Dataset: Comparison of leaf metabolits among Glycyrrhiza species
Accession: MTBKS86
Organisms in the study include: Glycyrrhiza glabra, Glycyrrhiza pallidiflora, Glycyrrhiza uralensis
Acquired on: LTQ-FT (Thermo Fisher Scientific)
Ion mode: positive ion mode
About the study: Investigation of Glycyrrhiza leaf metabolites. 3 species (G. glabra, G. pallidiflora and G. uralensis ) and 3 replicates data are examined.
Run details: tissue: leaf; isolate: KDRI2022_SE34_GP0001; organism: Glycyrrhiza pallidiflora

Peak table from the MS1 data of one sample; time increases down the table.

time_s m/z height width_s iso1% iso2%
17 810.417 2.0e4 31 87 -
68 810.417 5.3e4 13 87 -
68 610.285 3.7e4 19 - -
68 609.257 2.0e4 19 44 6
170 810.418 2.7e4 12 79 -
189 810.418 4.8e4 12 92 -
246 810.417 5.3e4 12 90 -
246 609.257 2.1e4 12 - -
302 810.415 4.9e4 13 98 -
302 610.271 4.4e4 15 - -
305 609.256 3.3e4 14 44 -
307 296.971 8.7e4 8 - -
307 280.988 7.1e4 8 - -
307 280.996 3.9e4 8 - -
307 265.018 2.5e4 10 - -
309 208.036 5.6e4 12 - -
309 208.038 5.2e4 14 - -
309 280.991 4.9e4 8 - -
309 265.014 3.2e4 12 - -
309 267.008 2.5e4 12 - -
309 208.041 2.0e4 10 - -
309 607.265 1.9e4 8 - -
311 265.011 5.3e4 12 - -
311 235.180 3.0e4 28 - -
313 213.018 1.0e5 8 - -
314 213.015 3.2e4 8 - -
316 376.038 7.4e4 9 32 84
318 308.000 3.3e4 5 - -
320 380.032 2.5e4 6 - -
323 308.001 4.0e4 12 - -
323 1101.697 3.1e4 7 63 -
323 244.024 2.8e4 6 - -
323 249.206 2.6e4 7 - -
323 260.001 2.6e4 7 - -
324 378.035 9.0e4 12 18 40
324 309.998 3.7e4 15 - -
324 376.029 2.7e4 18 23 76
326 235.181 5.1e4 15 - -
326 810.416 3.0e4 18 49 -
326 235.177 2.7e4 15 - -
327 680.225 3.6e4 6 - -
329 1139.653 8.7e4 10 63 28
329 287.162 8.4e4 16 12 -
329 464.725 2.5e4 4 - -
329 287.156 2.4e4 12 - -
330 296.804 3.8e4 6 - -
330 647.237 1.9e4 10 - -
332 374.808 7.6e4 6 - -
332 632.650 4.2e4 7 - -
332 464.727 4.0e4 6 - -
332 548.688 3.7e4 7 - -
332 235.181 2.8e4 13 - -
332 800.573 2.1e4 11 - -
332 550.686 1.8e4 7 - -
333 410.986 3.3e4 5 - -
333 578.909 3.0e4 8 - -
333 716.611 2.4e4 9 - -
333 746.832 2.3e4 6 - -
333 494.947 2.0e4 6 - -
333 802.570 1.8e4 11 - -
335 662.870 2.5e4 9 - -
335 669.903 2.4e4 6 - -
336 585.941 3.3e4 8 - -
336 442.796 3.2e4 8 - -
336 501.980 2.1e4 6 - -
338 1030.526 2.0e4 9 - -
338 780.640 1.9e4 9 - -
338 584.712 1.8e4 7 - -
339 962.540 4.9e4 9 39 -
339 1046.500 4.9e4 9 - -
339 1048.499 4.1e4 7 - -
339 668.674 3.7e4 6 - -
339 526.758 3.5e4 12 - -
339 669.673 3.4e4 7 64 -
339 712.640 2.8e4 9 60 26
339 794.601 2.8e4 7 - -
339 837.597 2.8e4 7 76 -
339 585.711 2.7e4 9 - -
339 1132.460 2.7e4 7 - -
339 882.574 2.3e4 12 - -
339 714.651 2.3e4 9 - -
339 712.619 2.2e4 10 - -
339 878.560 2.2e4 9 - -
339 878.527 2.1e4 9 - -
339 528.756 2.0e4 10 - -
339 1032.526 1.9e4 7 - -
341 290.841 8.7e4 13 - -
341 878.579 8.6e4 9 - -
341 880.577 7.2e4 9 - -
341 964.538 6.9e4 9 - -
341 374.799 6.1e4 12 - -
341 710.621 4.1e4 9 - -
341 542.712 4.1e4 12 - -
341 290.850 3.9e4 10 - -
341 546.728 3.9e4 9 - -
341 458.756 3.7e4 10 - -
341 694.681 3.6e4 10 - -
341 626.667 3.5e4 9 - -
341 442.797 3.4e4 4 - -
341 632.659 3.3e4 6 - -
